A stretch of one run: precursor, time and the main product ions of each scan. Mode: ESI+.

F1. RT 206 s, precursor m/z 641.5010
|mass|Height (%)|
|---:|---:|
|210.9969|25|
|379.9601|28|
|386.9265|23|
|452.2199|21|
|520.9236|21|
|580.0116|24|
|602.0222|100|
|617.9252|31|
|622.0331|45|
|638.0071|24|

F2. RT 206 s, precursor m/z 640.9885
|mass|Height (%)|
|---:|---:|
|145.0167|22|
|242.9614|21|
|312.8585|20|
|345.7612|26|
|474.8208|24|
|487.1012|20|
|541.9990|29|
|583.3155|25|
|602.0267|100|
|622.0209|23|

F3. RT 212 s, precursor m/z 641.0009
|mass|Height (%)|
|---:|---:|
|186.9628|21|
|290.8585|24|
|342.8690|22|
|393.9515|24|
|459.9988|21|
|464.8732|19|
|528.8921|19|
|531.8184|20|
|602.0248|47|
|641.0078|100|

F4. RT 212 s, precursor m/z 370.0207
|mass|Height (%)|
|---:|---:|
|212.9874|62|
|246.9160|67|
|271.9386|67|
|293.9277|56|
|312.9345|58|
|338.7336|58|
|339.0062|100|
|339.9680|60|
|349.0081|93|
|359.0231|56|

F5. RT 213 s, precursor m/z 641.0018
|mass|Height (%)|
|---:|---:|
|211.8980|31|
|291.9755|21|
|327.9964|20|
|363.0475|20|
|393.9601|24|
|543.8890|22|
|601.3810|34|
|602.0226|40|
|622.0255|30|
|641.0015|100|

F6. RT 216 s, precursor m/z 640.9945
|mass|Height (%)|
|---:|---:|
|268.9240|14|
|281.0061|14|
|283.0352|14|
|395.9818|15|
|510.2076|17|
|523.8301|16|
|536.5313|17|
|602.0188|36|
|612.0253|20|
|640.9927|100|

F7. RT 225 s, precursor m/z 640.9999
|mass|Height (%)|
|---:|---:|
|147.0442|25|
|152.8898|17|
|289.9279|18|
|374.9395|18|
|455.9778|19|
|486.4740|18|
|524.8532|27|
|558.9526|18|
|602.0257|50|
|641.0064|100|

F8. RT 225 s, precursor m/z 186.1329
|mass|Height (%)|
|---:|---:|
|75.0314|8|
|89.0414|9|
|127.0952|13|
|145.1047|11|
|163.1167|100|
|164.1180|13|
|180.0209|9|
|181.0088|8|
|181.1255|22|
|186.1345|31|

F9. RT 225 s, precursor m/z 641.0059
|mass|Height (%)|
|---:|---:|
|257.0247|27|
|447.0620|35|
|451.9791|32|
|480.5499|32|
|499.4617|31|
|597.0518|32|
|598.9996|28|
|602.0265|100|
|617.9747|29|
|641.0027|87|

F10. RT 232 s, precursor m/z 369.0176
|mass|Height (%)|
|---:|---:|
|238.9417|60|
|243.1001|61|
|245.9359|65|
|254.9306|63|
|313.9430|58|
|328.9891|91|
|330.7203|63|
|335.0669|60|
|338.0040|100|
|348.9928|82|

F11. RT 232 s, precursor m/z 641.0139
|mass|Height (%)|
|---:|---:|
|152.9802|22|
|212.9285|25|
|390.8431|16|
|485.7897|24|
|529.1017|18|
|562.9848|20|
|582.0051|18|
|600.1622|17|
|602.0189|100|
|637.9901|32|

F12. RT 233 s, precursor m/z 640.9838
|mass|Height (%)|
|---:|---:|
|223.0308|60|
|248.9128|74|
|317.0692|58|
|426.9254|54|
|554.6073|58|
|559.4438|58|
|582.0307|78|
|602.0280|100|
|614.8983|62|
|637.9754|90|

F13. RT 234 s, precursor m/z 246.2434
|mass|Height (%)|
|---:|---:|
|83.0254|13|
|88.0691|5|
|135.9960|6|
|149.0239|5|
|161.0446|7|
|183.0133|6|
|184.2093|6|
|228.2343|7|
|246.2455|100|

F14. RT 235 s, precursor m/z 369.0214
|mass|Height (%)|
|---:|---:|
|202.0981|35|
|247.9340|100|
|280.0225|59|
|289.0718|43|
|338.9933|40|
|339.7404|40|
|340.1985|40|
|349.0040|43|
|358.0120|84|
|358.0403|43|

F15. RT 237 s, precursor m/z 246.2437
|mass|Height (%)|
|---:|---:|
|98.9773|4|
|188.0036|2|
|228.2267|10|
|229.2377|2|
|246.2441|100|

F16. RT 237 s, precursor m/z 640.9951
|mass|Height (%)|
|---:|---:|
|200.9547|61|
|300.8658|61|
|339.3774|100|
|358.9480|71|
|364.9727|61|
|394.1037|74|
|456.4271|66|
|462.8634|84|
|497.9958|66|
|552.3990|66|

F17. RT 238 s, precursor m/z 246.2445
|mass|Height (%)|
|---:|---:|
|106.0824|11|
|152.9454|5|
|167.0567|12|
|168.9795|8|
|175.0039|4|
|184.2037|9|
|200.9888|5|
|217.0105|5|
|229.0695|7|
|246.2430|100|

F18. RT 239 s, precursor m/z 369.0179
|mass|Height (%)|
|---:|---:|
|282.9860|67|
|288.9945|67|
|289.9469|71|
|290.9341|100|
|335.9486|67|
|338.0060|73|
|339.0074|62|
|339.7146|82|
|349.0287|69|
|354.7215|69|

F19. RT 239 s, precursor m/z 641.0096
|mass|Height (%)|
|---:|---:|
|274.9284|30|
|291.9462|22|
|330.8530|21|
|365.3532|21|
|507.8666|22|
|562.0159|25|
|589.9467|22|
|602.0119|45|
|623.1329|22|
|641.0037|100|

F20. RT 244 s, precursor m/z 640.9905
|mass|Height (%)|
|---:|---:|
|242.0407|31|
|321.9615|36|
|324.8122|28|
|349.9579|30|
|489.7859|28|
|528.5226|27|
|549.8653|28|
|577.9763|31|
|602.0235|100|
|622.0385|30|

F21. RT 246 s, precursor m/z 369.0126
|mass|Height (%)|
|---:|---:|
|129.9797|57|
|138.9879|60|
|227.9427|59|
|288.9843|54|
|339.0265|54|
|344.1683|56|
|349.0013|83|
|350.9280|51|
|358.0096|94|
|360.0105|100|

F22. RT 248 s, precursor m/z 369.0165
|mass|Height (%)|
|---:|---:|
|147.1580|69|
|233.0685|56|
|282.0161|100|
|298.6965|58|
|305.3209|56|
|318.9850|75|
|329.7374|60|
|330.9459|62|
|341.1967|58|
|353.9582|85|

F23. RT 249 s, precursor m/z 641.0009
|mass|Height (%)|
|---:|---:|
|297.9875|38|
|342.9145|39|
|380.9875|36|
|439.0949|50|
|558.9583|43|
|593.9442|41|
|594.0309|42|
|602.0098|72|
|603.0191|55|
|641.0067|100|

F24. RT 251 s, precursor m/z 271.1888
|mass|Height (%)|
|---:|---:|
|144.9576|8|
|169.0314|8|
|186.9195|6|
|219.0205|7|
|228.2027|8|
|229.1566|8|
|237.1013|11|
|246.0216|7|
|248.0559|6|
|271.1876|100|

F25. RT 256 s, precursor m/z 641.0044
|mass|Height (%)|
|---:|---:|
|194.9332|33|
|360.0991|38|
|373.9459|31|
|414.9909|39|
|439.0479|29|
|479.9893|34|
|524.8323|30|
|561.5316|29|
|602.0152|100|
|641.0026|98|

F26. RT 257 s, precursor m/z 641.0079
|mass|Height (%)|
|---:|---:|
|186.9697|22|
|301.0682|20|
|350.9654|17|
|371.9691|17|
|396.8172|16|
|415.9783|28|
|432.9792|16|
|515.0345|17|
|602.0211|37|
|641.0009|100|

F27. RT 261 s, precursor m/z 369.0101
|mass|Height (%)|
|---:|---:|
|133.0316|70|
|230.9391|73|
|284.0898|86|
|284.9863|68|
|316.9945|100|
|318.9943|77|
|332.9974|68|
|337.7283|68|
|338.7217|73|
|358.0094|95|

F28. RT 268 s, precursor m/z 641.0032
|mass|Height (%)|
|---:|---:|
|246.9340|32|
|248.0011|35|
|312.9451|30|
|409.9839|26|
|475.9986|25|
|477.9952|38|
|496.9604|29|
|578.0257|29|
|602.0286|66|
|641.0002|100|

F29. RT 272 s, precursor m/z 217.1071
|mass|Height (%)|
|---:|---:|
|74.9308|7|
|80.9477|13|
|104.9948|7|
|127.1092|8|
|156.8936|6|
|190.9399|8|
|193.0022|7|
|193.9336|9|
|194.9931|11|
|217.1053|100|

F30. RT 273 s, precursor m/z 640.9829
|mass|Height (%)|
|---:|---:|
|178.9269|34|
|331.9556|35|
|475.9907|35|
|527.9492|37|
|541.0306|38|
|547.0552|38|
|597.4968|40|
|602.0255|100|
|603.0079|46|
|606.0524|44|

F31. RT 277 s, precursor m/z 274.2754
|mass|Height (%)|
|---:|---:|
|80.9414|2|
|88.0795|2|
|137.0107|1|
|188.9520|2|
|216.9880|2|
|229.0685|2|
|230.2458|2|
|256.2615|11|
|257.2710|3|
|274.2756|100|

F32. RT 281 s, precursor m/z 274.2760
|mass|Height (%)|
|---:|---:|
|158.9385|4|
|202.9707|2|
|203.0440|4|
|230.2478|3|
|256.2625|10|
|274.2738|100|

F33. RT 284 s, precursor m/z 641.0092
|mass|Height (%)|
|---:|---:|
|249.9942|30|
|254.9257|30|
|354.8119|28|
|418.9948|29|
|441.1001|31|
|562.9493|32|
|602.0255|60|
|603.0302|34|
|603.9374|30|
|641.0062|100|

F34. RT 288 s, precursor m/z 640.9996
|mass|Height (%)|
|---:|---:|
|268.9877|26|
|269.9406|26|
|298.9320|33|
|395.4458|26|
|417.9574|30|
|437.0497|27|
|447.0394|28|
|454.9895|45|
|588.4224|29|
|640.9996|100|

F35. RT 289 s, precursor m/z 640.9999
|mass|Height (%)|
|---:|---:|
|186.9254|57|
|234.0562|45|
|341.9767|57|
|342.1360|48|
|352.9202|47|
|387.9460|50|
|580.9877|60|
|601.9382|88|
|602.0338|100|
|622.0460|65|

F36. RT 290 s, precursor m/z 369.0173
|mass|Height (%)|
|---:|---:|
|191.0316|62|
|212.9155|62|
|247.9359|94|
|251.9258|65|
|338.0052|94|
|338.7520|67|
|350.2442|67|
|358.0057|100|
|362.1183|69|
|367.1562|67|

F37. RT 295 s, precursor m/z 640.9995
|mass|Height (%)|
|---:|---:|
|283.0034|30|
|352.0096|30|
|544.0536|36|
|547.6248|34|
|558.0029|41|
|602.0148|41|
|603.0499|36|
|622.0209|38|
|639.1094|43|
|641.0026|100|

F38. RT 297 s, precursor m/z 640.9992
|mass|Height (%)|
|---:|---:|
|144.0023|67|
|205.0289|62|
|247.9449|69|
|308.8391|55|
|326.8809|57|
|443.1110|62|
|447.9341|57|
|477.3683|76|
|518.2097|100|
|576.9568|60|

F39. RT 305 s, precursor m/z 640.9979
|mass|Height (%)|
|---:|---:|
|343.2315|76|
|366.0529|68|
|377.0035|73|
|383.0515|65|
|392.0739|73|
|415.4244|78|
|581.9807|78|
|602.0137|97|
|602.0472|73|
|640.9887|100|

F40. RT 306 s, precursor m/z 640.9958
|mass|Height (%)|
|---:|---:|
|159.0644|48|
|253.0137|48|
|272.9358|41|
|280.2359|41|
|283.0246|41|
|346.3389|51|
|541.9996|41|
|602.0216|100|
|604.4402|46|
|640.9948|74|

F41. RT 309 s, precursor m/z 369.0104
|mass|Height (%)|
|---:|---:|
|243.9393|88|
|254.9283|59|
|290.9241|61|
|297.9984|55|
|314.2136|59|
|318.6811|51|
|338.9921|53|
|343.6958|100|
|348.7223|67|
|348.9997|67|

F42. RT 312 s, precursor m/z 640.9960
|mass|Height (%)|
|---:|---:|
|187.1449|55|
|285.9542|40|
|331.1576|59|
|541.9938|55|
|557.4595|40|
|575.9766|97|
|602.0272|100|
|638.5603|45|
|639.0313|45|
|640.9996|79|

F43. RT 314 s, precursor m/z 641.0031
|mass|Height (%)|
|---:|---:|
|189.0698|48|
|191.9602|48|
|246.9261|62|
|300.9892|48|
|390.8212|47|
|525.4549|77|
|554.9235|53|
|561.9625|55|
|602.0283|72|
|640.9999|100|

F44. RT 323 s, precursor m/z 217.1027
|mass|Height (%)|
|---:|---:|
|133.9667|7|
|134.8867|6|
|136.9388|7|
|175.9123|8|
|177.0078|9|
|194.9801|7|
|217.1065|100|

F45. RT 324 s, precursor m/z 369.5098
|mass|Height (%)|
|---:|---:|
|125.9912|29|
|229.9262|54|
|247.9354|100|
|254.9277|50|
|288.6876|33|
|297.9846|49|
|316.1103|32|
|329.9613|46|
|348.0786|41|
|349.0031|65|

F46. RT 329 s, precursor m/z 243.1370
|mass|Height (%)|
|---:|---:|
|74.9300|7|
|110.0700|7|
|128.9891|8|
|143.0012|5|
|202.9353|5|
|219.8701|5|
|243.1358|100|

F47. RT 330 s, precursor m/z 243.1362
|mass|Height (%)|
|---:|---:|
|123.1191|7|
|156.9278|9|
|162.8227|5|
|180.9984|8|
|188.0567|6|
|207.1369|7|
|218.9561|8|
|221.0327|15|
|226.1816|6|
|243.1358|100|

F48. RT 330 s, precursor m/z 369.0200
|mass|Height (%)|
|---:|---:|
|187.9524|49|
|207.0477|38|
|229.9210|44|
|289.7080|36|
|329.9925|46|
|336.0197|49|
|345.1766|42|
|348.6968|79|
|349.0063|100|
|358.0153|85|

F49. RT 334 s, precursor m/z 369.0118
|mass|Height (%)|
|---:|---:|
|136.0086|33|
|247.9389|47|
|316.9396|37|
|321.1248|32|
|329.0027|29|
|333.9561|34|
|338.9987|34|
|347.0460|30|
|349.0003|100|
|360.0155|36|

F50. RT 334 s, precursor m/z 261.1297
|mass|Height (%)|
|---:|---:|
|148.8922|6|
|155.9792|7|
|207.0546|5|
|207.9452|10|
|227.9558|7|
|254.9070|5|
|256.9661|5|
|259.1272|5|
|261.1319|100|

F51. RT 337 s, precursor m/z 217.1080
|mass|Height (%)|
|---:|---:|
|140.9536|5|
|149.0896|6|
|151.9802|4|
|172.9551|4|
|176.1172|5|
|177.0716|4|
|190.9628|10|
|211.9974|7|
|217.1057|100|

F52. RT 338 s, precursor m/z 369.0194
|mass|Height (%)|
|---:|---:|
|188.0472|38|
|205.0293|37|
|213.0066|42|
|231.9145|39|
|309.9958|37|
|339.0023|100|
|349.0000|37|
|351.9536|39|
|367.0242|42|
|367.1877|41|

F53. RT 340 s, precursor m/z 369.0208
|mass|Height (%)|
|---:|---:|
|80.9471|57|
|179.0686|57|
|284.9126|75|
|297.9927|67|
|316.0105|75|
|318.0013|59|
|321.1234|57|
|329.1702|59|
|339.0146|80|
|360.0136|100|

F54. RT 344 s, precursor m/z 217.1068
|mass|Height (%)|
|---:|---:|
|74.9304|9|
|128.9984|8|
|136.9601|6|
|151.9353|8|
|185.0974|8|
|192.0203|7|
|194.9875|10|
|206.1150|6|
|211.9764|9|
|217.1040|100|

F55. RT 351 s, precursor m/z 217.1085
|mass|Height (%)|
|---:|---:|
|84.9567|6|
|141.1258|4|
|151.9378|4|
|156.0927|6|
|162.9209|4|
|201.9841|7|
|205.0426|7|
|207.9317|4|
|211.9922|4|
|217.1055|100|

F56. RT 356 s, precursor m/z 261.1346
|mass|Height (%)|
|---:|---:|
|101.9509|9|
|115.0080|9|
|145.0002|5|
|151.0722|11|
|200.0038|7|
|244.1037|5|
|249.0328|5|
|258.8571|8|
|261.1320|100|

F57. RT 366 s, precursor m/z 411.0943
|mass|Height (%)|
|---:|---:|
|137.0561|7|
|179.1048|6|
|205.0130|7|
|219.0197|6|
|243.9376|7|
|245.1373|6|
|272.1259|9|
|386.0133|8|
|387.0658|7|
|411.0932|100|

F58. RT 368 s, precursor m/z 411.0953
|mass|Height (%)|
|---:|---:|
|110.9776|8|
|146.9984|8|
|158.9931|8|
|270.9330|7|
|306.1649|11|
|320.0389|7|
|352.9902|9|
|375.0066|9|
|409.0529|7|
|411.0978|100|

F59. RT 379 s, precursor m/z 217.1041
|mass|Height (%)|
|---:|---:|
|123.0784|7|
|151.9793|5|
|171.0440|6|
|172.0371|7|
|175.0293|8|
|204.0147|6|
|205.7649|5|
|211.9344|6|
|215.1091|6|
|217.1039|100|

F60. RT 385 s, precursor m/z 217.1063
|mass|Height (%)|
|---:|---:|
|93.0708|4|
|133.0764|5|
|133.9232|5|
|145.9845|6|
|202.8821|5|
|208.9529|5|
|217.1079|100|

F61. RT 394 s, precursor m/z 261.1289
|mass|Height (%)|
|---:|---:|
|207.9515|6|
|257.9624|5|
|261.1325|100|

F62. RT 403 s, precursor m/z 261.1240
|mass|Height (%)|
|---:|---:|
|202.0965|100|
|237.0383|94|

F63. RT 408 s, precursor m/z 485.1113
|mass|Height (%)|
|---:|---:|
|115.0466|5|
|225.0728|5|
|297.0781|6|
|421.0392|5|
|427.0135|5|
|441.5201|4|
|443.1138|5|
|452.5164|6|
|462.0124|5|
|485.1150|100|

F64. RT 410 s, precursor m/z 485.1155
|mass|Height (%)|
|---:|---:|
|179.0524|4|
|224.0485|5|
|239.1650|5|
|257.9416|5|
|303.0254|6|
|313.2741|6|
|321.9307|4|
|356.0428|7|
|419.1146|4|
|485.1146|100|

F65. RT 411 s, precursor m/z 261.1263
|mass|Height (%)|
|---:|---:|
|188.0784|100|
|242.9123|80|
|258.9164|90|

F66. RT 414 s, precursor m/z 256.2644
|mass|Height (%)|
|---:|---:|
|80.9441|5|
|88.0752|9|
|123.1176|5|
|159.1182|4|
|178.0963|7|
|195.9191|5|
|197.9481|7|
|247.0923|6|
|256.2651|100|

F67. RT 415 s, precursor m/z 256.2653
|mass|Height (%)|
|---:|---:|
|175.0252|5|
|237.0889|5|
|239.1555|10|
|243.2020|6|
|250.0144|4|
|250.8661|4|
|256.2633|100|

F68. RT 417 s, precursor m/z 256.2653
|mass|Height (%)|
|---:|---:|
|80.9468|13|
|83.0856|5|
|86.0960|6|
|88.0738|7|
|169.9362|7|
|176.1249|5|
|196.8133|6|
|197.1099|5|
|245.9666|7|
|256.2659|100|

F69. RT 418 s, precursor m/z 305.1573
|mass|Height (%)|
|---:|---:|
|149.0234|6|
|243.1464|16|
|249.0490|7|
|258.8826|6|
|264.9467|11|
|285.9622|7|
|289.0401|8|
|303.1482|9|
|305.1560|100|

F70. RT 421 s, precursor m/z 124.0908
|mass|Height (%)|
|---:|---:|
|107.0620|5|
|112.0167|12|
|124.0872|100|

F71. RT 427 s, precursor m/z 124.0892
|mass|Height (%)|
|---:|---:|
|113.0328|9|
|124.0863|100|

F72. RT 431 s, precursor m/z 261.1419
|mass|Height (%)|
|---:|---:|
|186.9946|51|
|197.9949|79|
|202.9960|46|
|217.1589|100|

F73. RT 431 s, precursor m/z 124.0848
|mass|Height (%)|
|---:|---:|
|123.0484|5|
|123.0745|6|
|123.0930|11|
|124.0878|100|

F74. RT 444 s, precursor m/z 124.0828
|mass|Height (%)|
|---:|---:|
|81.0640|3|
|124.0868|100|

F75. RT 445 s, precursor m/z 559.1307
|mass|Height (%)|
|---:|---:|
|223.0679|7|
|225.0426|5|
|261.1554|8|
|300.8932|7|
|301.0837|8|
|331.0175|10|
|372.1057|5|
|373.0005|5|
|540.9025|8|
|559.1306|100|

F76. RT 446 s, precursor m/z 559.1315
|mass|Height (%)|
|---:|---:|
|225.0429|4|
|246.1358|3|
|270.1090|3|
|355.0703|3|
|357.0775|4|
|373.1043|4|
|391.8503|4|
|480.9545|6|
|483.2006|4|
|559.1317|100|

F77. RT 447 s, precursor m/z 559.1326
|mass|Height (%)|
|---:|---:|
|85.0629|4|
|132.1081|4|
|173.0699|4|
|283.0308|3|
|371.1084|6|
|373.1001|4|
|447.0539|4|
|516.0112|3|
|547.8484|4|
|559.1313|100|

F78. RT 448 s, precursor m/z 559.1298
|mass|Height (%)|
|---:|---:|
|91.0561|4|
|145.0117|4|
|175.1463|4|
|223.0630|6|
|227.0503|4|
|373.0993|10|
|497.2884|3|
|556.0661|3|
|557.5532|3|
|559.1308|100|

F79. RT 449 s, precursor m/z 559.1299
|mass|Height (%)|
|---:|---:|
|82.9493|7|
|139.0375|7|
|225.0430|6|
|227.0416|8|
|260.0348|6|
|301.2294|8|
|357.0793|7|
|483.3304|8|
|557.0718|9|
|559.1328|100|

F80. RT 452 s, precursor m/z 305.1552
|mass|Height (%)|
|---:|---:|
|90.9780|7|
|107.0865|5|
|194.0227|8|
|245.1155|7|
|277.1746|10|
|301.0962|6|
|303.0694|6|
|303.1023|7|
|305.1584|100|

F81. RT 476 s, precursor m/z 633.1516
|mass|Height (%)|
|---:|---:|
|82.9458|8|
|93.0518|7|
|226.9615|7|
|321.1908|11|
|373.1040|10|
|432.3672|7|
|573.0677|7|
|576.9149|8|
|616.9921|7|
|633.1478|100|

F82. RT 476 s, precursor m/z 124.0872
|mass|Height (%)|
|---:|---:|
|83.0588|12|
|107.0592|7|
|124.0887|100|

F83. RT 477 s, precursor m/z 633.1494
|mass|Height (%)|
|---:|---:|
|120.9870|3|
|225.0414|3|
|225.0617|3|
|299.0835|4|
|356.0655|3|
|357.0677|3|
|371.1050|3|
|465.2452|3|
|571.0001|4|
|633.1503|100|

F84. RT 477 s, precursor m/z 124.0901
|mass|Height (%)|
|---:|---:|
|107.0584|4|
|115.9636|5|
|124.0874|100|

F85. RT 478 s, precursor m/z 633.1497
|mass|Height (%)|
|---:|---:|
|216.9301|3|
|226.0769|3|
|356.0647|3|
|372.1231|3|
|373.0988|4|
|375.0905|5|
|389.1263|3|
|447.1166|4|
|630.0630|3|
|633.1503|100|

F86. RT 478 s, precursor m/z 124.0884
|mass|Height (%)|
|---:|---:|
|84.0565|5|
|124.0867|100|

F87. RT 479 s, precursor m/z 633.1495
|mass|Height (%)|
|---:|---:|
|224.0721|2|
|225.0578|2|
|265.0288|2|
|300.0721|3|
|372.1091|6|
|373.1003|9|
|376.0854|3|
|471.7721|2|
|569.7851|2|
|633.1496|100|

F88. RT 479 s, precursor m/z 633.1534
|mass|Height (%)|
|---:|---:|
|223.0624|4|
|225.0751|3|
|356.0637|5|
|372.1227|6|
|373.0959|7|
|374.1049|5|
|447.1142|3|
|466.0352|5|
|504.9588|4|
|633.1516|100|

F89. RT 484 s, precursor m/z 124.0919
|mass|Height (%)|
|---:|---:|
|83.0637|100|
|96.0594|100|

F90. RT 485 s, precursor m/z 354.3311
|mass|Height (%)|
|---:|---:|
|75.0263|10|
|77.0055|17|
|79.0192|16|
|117.0862|11|
|147.0824|10|
|259.8785|10|
|313.2925|15|
|331.3034|100|
|332.2970|30|
|349.3097|12|

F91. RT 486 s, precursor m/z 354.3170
|mass|Height (%)|
|---:|---:|
|83.0864|9|
|95.0069|7|
|132.0874|7|
|147.0864|17|
|153.1695|7|
|254.2736|7|
|313.2939|18|
|331.3024|100|
|332.3063|23|
|349.3147|7|

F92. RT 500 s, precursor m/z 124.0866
|mass|Height (%)|
|---:|---:|
|83.0611|3|
|124.0867|100|

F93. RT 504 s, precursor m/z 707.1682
|mass|Height (%)|
|---:|---:|
|151.0255|5|
|223.0864|4|
|226.0356|5|
|299.0689|6|
|372.0859|4|
|447.1163|5|
|527.7411|4|
|582.6355|4|
|684.0270|4|
|707.1699|100|

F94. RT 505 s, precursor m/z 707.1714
|mass|Height (%)|
|---:|---:|
|80.9494|4|
|224.0625|5|
|226.0427|4|
|228.0402|3|
|229.0264|3|
|299.0653|6|
|301.0521|3|
|357.0613|3|
|373.0995|6|
|707.1669|100|

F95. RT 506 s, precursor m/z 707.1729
|mass|Height (%)|
|---:|---:|
|224.0636|4|
|229.0023|3|
|269.9766|3|
|285.0091|5|
|353.2292|3|
|372.0977|4|
|373.0842|5|
|423.8597|3|
|695.2649|3|
|707.1652|100|

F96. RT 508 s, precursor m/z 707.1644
|mass|Height (%)|
|---:|---:|
|173.0755|4|
|185.0833|4|
|227.1334|5|
|299.0689|6|
|371.0999|7|
|425.1758|5|
|447.0952|7|
|450.1133|5|
|570.3668|5|
|707.1685|100|

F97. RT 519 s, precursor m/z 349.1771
|mass|Height (%)|
|---:|---:|
|183.0646|7|
|235.0906|6|
|261.1521|6|
|285.2833|6|
|333.2049|6|
|347.1546|4|
|349.1811|100|

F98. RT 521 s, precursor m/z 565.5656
|mass|Height (%)|
|---:|---:|
|281.2956|12|
|282.2813|54|
|283.2793|9|
|299.3109|13|
|300.3189|6|
|309.3318|15|
|310.3123|40|
|311.3169|13|
|327.3446|12|
|565.5697|100|

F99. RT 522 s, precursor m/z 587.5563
|mass|Height (%)|
|---:|---:|
|80.9488|18|
|190.9051|13|
|198.1843|8|
|248.8516|8|
|265.1116|8|
|422.9652|9|
|526.8090|8|
|558.0099|14|
|586.0475|20|
|587.5513|100|

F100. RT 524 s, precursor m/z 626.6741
|mass|Height (%)|
|---:|---:|
|190.9057|16|
|243.9435|8|
|245.9359|7|
|414.9811|9|
|541.0070|7|
|559.0126|9|
|622.0197|8|
|623.0334|100|
|624.0332|41|
|625.0286|6|

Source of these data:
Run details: blank or medium control
